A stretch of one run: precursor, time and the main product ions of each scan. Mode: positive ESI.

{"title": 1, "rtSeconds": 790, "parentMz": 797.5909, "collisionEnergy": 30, "Mz": [184.0731, 86.0961, 146.9818], "y": [100, 4, 3]}

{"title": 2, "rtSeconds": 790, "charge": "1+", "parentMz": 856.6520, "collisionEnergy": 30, "Mz": [184.0732, 798.6029, 256.3192, 549.4034], "y": [100, 18, 10, 10]}

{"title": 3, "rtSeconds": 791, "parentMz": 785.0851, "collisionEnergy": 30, "Mz": [184.0731, 146.9818, 86.0963], "y": [100, 5, 4]}

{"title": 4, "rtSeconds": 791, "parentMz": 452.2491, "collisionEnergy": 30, "Mz": [130.1057, 443.4002, 70.7622, 123.5382, 157.8476, 172.6907, 61.6556, 52.8809], "y": [100, 97, 97, 94, 90, 89, 85, 84]}

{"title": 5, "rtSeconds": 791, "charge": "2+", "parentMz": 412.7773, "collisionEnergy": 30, "Mz": [677.1560, 812.3138, 99.9144, 504.3509, 146.0067, 94.4961, 228.0610, 486.0955, 128.5096, 490.7728, 183.5426, 249.8853], "y": [100, 97, 97, 97, 95, 90, 88, 86, 85, 84, 84, 82]}

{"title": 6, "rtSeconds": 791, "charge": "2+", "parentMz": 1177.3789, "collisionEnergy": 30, "Mz": [184.0729, 504.3457, 808.5699, 625.5167, 444.8060, 1731.7167, 1641.6290, 782.5568, 397.2713, 311.9859], "y": [100, 15, 14, 10, 9, 9, 8, 8, 8, 7]}

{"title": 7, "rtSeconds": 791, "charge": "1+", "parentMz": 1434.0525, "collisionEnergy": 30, "Mz": [589.5225, 563.4985, 749.8653, 480.6490, 226.3052], "y": [100, 77, 73, 69, 61]}

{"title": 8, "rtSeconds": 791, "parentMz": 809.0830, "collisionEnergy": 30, "Mz": [146.9816, 625.5159, 749.5088, 626.5199, 86.0963, 603.5341, 750.5117, 604.5375, 467.2525, 265.2523, 95.0854, 184.0726], "y": [100, 50, 25, 24, 23, 22, 12, 10, 5, 4, 4, 3]}

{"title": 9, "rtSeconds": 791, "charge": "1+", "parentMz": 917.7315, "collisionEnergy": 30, "Mz": [184.0734, 647.7626, 455.1541, 262.9210], "y": [100, 13, 12, 12]}

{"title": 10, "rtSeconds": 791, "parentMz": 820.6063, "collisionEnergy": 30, "Mz": [146.9819, 637.5186, 184.0729, 761.5080, 605.5527, 615.5343, 86.0964, 663.8888, 378.2447, 565.2411], "y": [100, 91, 89, 54, 48, 38, 33, 12, 11, 11]}

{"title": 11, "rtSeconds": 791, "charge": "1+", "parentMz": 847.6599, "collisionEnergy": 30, "Mz": [184.0724, 186.0790, 193.1731, 125.1088, 146.9817], "y": [100, 19, 17, 16, 16]}

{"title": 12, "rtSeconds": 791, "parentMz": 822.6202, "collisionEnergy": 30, "Mz": [184.0732, 86.0964], "y": [100, 3]}

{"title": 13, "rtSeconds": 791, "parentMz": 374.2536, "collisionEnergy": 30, "Mz": [292.8935, 135.9149, 226.8580, 154.0410, 76.9674], "y": [100, 90, 89, 87, 84]}

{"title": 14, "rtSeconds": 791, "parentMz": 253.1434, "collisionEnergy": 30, "Mz": [198.3221, 77.0880, 84.0979, 141.5701, 157.0104, 114.2886], "y": [100, 93, 89, 86, 75, 68]}

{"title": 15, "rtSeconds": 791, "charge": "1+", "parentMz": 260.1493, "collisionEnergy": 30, "Mz": [84.6787, 60.5541, 58.3512, 155.5168, 85.1906, 141.8568], "y": [100, 96, 89, 84, 80, 79]}

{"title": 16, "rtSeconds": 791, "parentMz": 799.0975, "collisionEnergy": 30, "Mz": [184.0733, 185.0766, 86.0963], "y": [100, 5, 3]}

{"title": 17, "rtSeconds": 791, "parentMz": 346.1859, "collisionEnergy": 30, "Mz": [100.4923, 164.1370], "y": [100, 93]}

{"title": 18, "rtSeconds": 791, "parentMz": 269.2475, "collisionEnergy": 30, "Mz": [123.1167, 93.0391, 112.5694, 158.6891], "y": [100, 95, 90, 85]}

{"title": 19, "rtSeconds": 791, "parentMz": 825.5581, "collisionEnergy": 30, "Mz": [184.0731, 185.0763], "y": [100, 11]}

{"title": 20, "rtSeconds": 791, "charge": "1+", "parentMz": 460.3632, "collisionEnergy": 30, "Mz": [104.7145, 255.5478, 159.0653, 51.5264, 52.8311, 168.3353, 80.4122, 201.9549, 96.9542], "y": [100, 96, 96, 94, 94, 90, 87, 85, 81]}

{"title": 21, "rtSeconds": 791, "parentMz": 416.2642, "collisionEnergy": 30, "Mz": [82.5675, 101.8418], "y": [100, 92]}

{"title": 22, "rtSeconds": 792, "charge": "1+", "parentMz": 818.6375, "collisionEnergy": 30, "Mz": [184.0730, 760.5889, 124.9046, 526.8271, 199.2498], "y": [100, 7, 4, 4, 4]}

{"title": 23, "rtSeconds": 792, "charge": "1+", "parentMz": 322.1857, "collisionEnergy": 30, "Mz": [76.3855, 86.5914, 104.8273, 87.5718, 251.8457], "y": [100, 94, 90, 85, 82]}

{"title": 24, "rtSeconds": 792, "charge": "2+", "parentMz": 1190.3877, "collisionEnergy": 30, "Mz": [184.0729, 504.3456, 809.5887, 749.5055, 808.5737, 786.6062, 625.5137, 787.6013, 750.5149, 626.5262, 185.0762, 195.8155, 505.3472, 810.5880], "y": [100, 28, 21, 21, 19, 16, 14, 14, 13, 12, 12, 10, 9, 9]}

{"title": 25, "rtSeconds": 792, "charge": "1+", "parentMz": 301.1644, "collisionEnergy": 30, "Mz": [196.9644, 54.4422, 60.2505], "y": [100, 92, 88]}

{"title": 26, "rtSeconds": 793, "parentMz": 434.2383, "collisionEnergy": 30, "Mz": [55.2195, 89.8976, 217.2561, 71.7374, 70.0945], "y": [100, 95, 94, 88, 87]}

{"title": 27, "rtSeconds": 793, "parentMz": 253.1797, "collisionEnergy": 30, "Mz": [161.4630, 55.5619, 124.5684, 57.0276, 70.4927, 72.2336, 81.2767], "y": [100, 99, 95, 94, 94, 87, 85]}

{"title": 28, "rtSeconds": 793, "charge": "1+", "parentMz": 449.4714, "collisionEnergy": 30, "Mz": [109.1011, 50.9818, 113.3731, 60.1362, 57.6047, 68.8571, 71.1466, 58.7980], "y": [100, 71, 66, 61, 60, 57, 54, 53]}

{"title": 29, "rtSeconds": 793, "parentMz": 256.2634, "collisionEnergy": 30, "Mz": [256.2634, 227.8916, 165.0518, 105.0986, 179.9048], "y": [100, 24, 24, 23, 20]}

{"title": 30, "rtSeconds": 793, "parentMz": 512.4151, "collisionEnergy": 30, "Mz": [89.0598, 133.0866, 196.0758, 56.0618, 56.9261], "y": [100, 88, 81, 74, 72]}

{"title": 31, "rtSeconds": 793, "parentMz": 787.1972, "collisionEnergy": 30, "Mz": [184.0732, 185.0765], "y": [100, 4]}

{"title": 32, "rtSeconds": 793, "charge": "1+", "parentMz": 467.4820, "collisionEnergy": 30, "Mz": [218.9728, 294.7745, 266.9917, 54.9892], "y": [100, 99, 94, 88]}

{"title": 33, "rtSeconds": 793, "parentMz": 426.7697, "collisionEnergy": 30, "Mz": [92.5788, 115.1603, 56.0645, 54.3342, 242.6416, 73.8896, 167.1920], "y": [100, 88, 87, 87, 84, 80, 78]}

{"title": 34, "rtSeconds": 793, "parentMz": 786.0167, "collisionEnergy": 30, "Mz": [184.0734], "y": [100]}

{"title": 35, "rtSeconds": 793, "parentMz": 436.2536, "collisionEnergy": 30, "Mz": [149.0227, 72.0800, 265.0320, 309.8734, 232.2954], "y": [100, 76, 69, 63, 63]}

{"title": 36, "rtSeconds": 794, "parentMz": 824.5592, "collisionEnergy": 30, "Mz": [184.0731], "y": [100]}

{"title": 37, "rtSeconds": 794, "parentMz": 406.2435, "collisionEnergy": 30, "Mz": [110.8493, 216.3759, 153.2156, 181.6564], "y": [100, 99, 88, 83]}

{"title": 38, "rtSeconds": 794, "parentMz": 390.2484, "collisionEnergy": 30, "Mz": [149.0233, 167.0341, 71.0854, 50.9763], "y": [100, 14, 12, 12]}

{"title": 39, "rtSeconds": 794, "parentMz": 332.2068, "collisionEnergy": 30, "Mz": [104.5362, 202.7939], "y": [100, 89]}

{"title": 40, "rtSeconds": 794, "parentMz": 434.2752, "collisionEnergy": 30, "Mz": [88.1120, 191.1016, 238.2116, 73.9867, 128.0943], "y": [100, 74, 66, 63, 59]}

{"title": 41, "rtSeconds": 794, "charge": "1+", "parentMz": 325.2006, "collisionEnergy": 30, "Mz": [79.4015, 100.6823, 70.2385, 305.3014, 64.2461, 76.1330], "y": [100, 92, 91, 89, 87, 86]}

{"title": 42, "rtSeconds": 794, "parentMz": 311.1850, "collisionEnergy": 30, "Mz": [75.7347, 61.2332, 198.6305, 150.5420], "y": [100, 98, 93, 89]}

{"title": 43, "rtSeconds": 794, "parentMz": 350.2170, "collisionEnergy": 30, "Mz": [298.7598, 70.6814, 294.8593, 333.6306, 319.9347], "y": [100, 93, 93, 87, 81]}

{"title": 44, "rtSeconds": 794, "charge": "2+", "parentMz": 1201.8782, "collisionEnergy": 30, "Mz": [808.5855, 625.5177, 749.5118, 809.5883, 626.5209, 603.5366, 750.5109, 1373.7864, 1818.4728, 1026.4567], "y": [100, 69, 52, 37, 26, 21, 16, 13, 11, 10]}

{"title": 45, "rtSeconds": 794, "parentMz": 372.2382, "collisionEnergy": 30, "Mz": [98.9816, 173.4289, 78.8822, 212.1724, 65.6103], "y": [100, 84, 84, 79, 77]}

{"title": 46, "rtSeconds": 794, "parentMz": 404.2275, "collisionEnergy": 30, "Mz": [215.2685, 324.2029, 259.1141, 322.6149, 51.3390], "y": [100, 96, 92, 87, 81]}

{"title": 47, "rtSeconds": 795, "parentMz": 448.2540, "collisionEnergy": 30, "Mz": [88.1120, 76.2372, 64.1912, 188.0202, 64.0206], "y": [100, 54, 46, 44, 42]}

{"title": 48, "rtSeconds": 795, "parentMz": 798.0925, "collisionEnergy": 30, "Mz": [184.0732, 86.0963], "y": [100, 3]}

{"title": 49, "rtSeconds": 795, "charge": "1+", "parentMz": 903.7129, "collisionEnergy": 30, "Mz": [184.0732, 504.3457, 300.0142, 301.0149, 786.6093, 172.1448, 505.3485, 894.3892, 184.0524], "y": [100, 14, 9, 7, 6, 4, 4, 3, 3]}

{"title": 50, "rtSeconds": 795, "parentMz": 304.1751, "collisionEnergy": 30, "Mz": [111.2248, 236.1103, 110.7552, 98.4283, 108.4429], "y": [100, 93, 88, 85, 80]}

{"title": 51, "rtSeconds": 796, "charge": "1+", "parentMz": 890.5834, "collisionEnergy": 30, "Mz": [625.5168, 146.9817, 808.5814, 749.5154, 603.5372, 371.6787, 105.9621, 304.1532, 704.7017], "y": [100, 97, 89, 59, 32, 24, 19, 19, 17]}

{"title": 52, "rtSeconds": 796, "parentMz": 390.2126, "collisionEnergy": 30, "Mz": [149.0231, 71.0855, 359.0326, 256.2738, 330.0099], "y": [100, 13, 12, 11, 11]}

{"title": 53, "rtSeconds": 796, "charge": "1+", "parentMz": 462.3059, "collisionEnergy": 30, "Mz": [88.1120, 80.8922, 66.8442], "y": [100, 93, 82]}

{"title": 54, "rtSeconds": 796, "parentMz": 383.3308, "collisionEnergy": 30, "Mz": [383.3329, 109.0998, 66.7324, 73.8331, 58.1350, 161.8481], "y": [100, 23, 23, 22, 22, 20]}

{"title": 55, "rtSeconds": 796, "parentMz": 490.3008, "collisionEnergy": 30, "Mz": [88.1121, 55.3363, 303.8741, 119.7275, 194.2587, 429.3698, 70.2434], "y": [100, 61, 59, 56, 56, 56, 51]}

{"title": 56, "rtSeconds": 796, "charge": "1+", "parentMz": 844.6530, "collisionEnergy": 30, "Mz": [184.0732, 786.6001], "y": [100, 8]}

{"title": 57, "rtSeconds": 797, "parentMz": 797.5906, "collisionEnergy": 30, "Mz": [184.0731, 86.0964], "y": [100, 3]}

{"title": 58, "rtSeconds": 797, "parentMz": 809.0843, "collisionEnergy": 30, "Mz": [146.9816, 625.5161, 749.5088, 626.5195, 86.0963, 603.5340, 750.5114, 604.5377, 467.2537, 265.2521, 95.0850], "y": [100, 53, 24, 24, 23, 23, 14, 11, 6, 4, 4]}

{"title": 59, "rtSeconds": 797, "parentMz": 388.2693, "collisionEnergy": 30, "Mz": [88.1121, 80.1430, 100.1625, 91.2010, 303.5690, 138.8014, 195.6173, 277.6715, 182.2773, 70.6612, 54.3525], "y": [100, 66, 63, 62, 58, 57, 55, 54, 53, 53, 50]}

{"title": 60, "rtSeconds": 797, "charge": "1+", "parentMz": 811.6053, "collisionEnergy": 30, "Mz": [184.0732, 185.0774, 146.9820, 86.0961, 811.6002, 627.5262, 628.5253, 184.0517], "y": [100, 13, 9, 8, 4, 4, 4, 3]}

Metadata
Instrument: Thermo Orbitrap ID-X Tribrid
Method: positive mode lipidomics, C18
Run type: pooled QC
Sample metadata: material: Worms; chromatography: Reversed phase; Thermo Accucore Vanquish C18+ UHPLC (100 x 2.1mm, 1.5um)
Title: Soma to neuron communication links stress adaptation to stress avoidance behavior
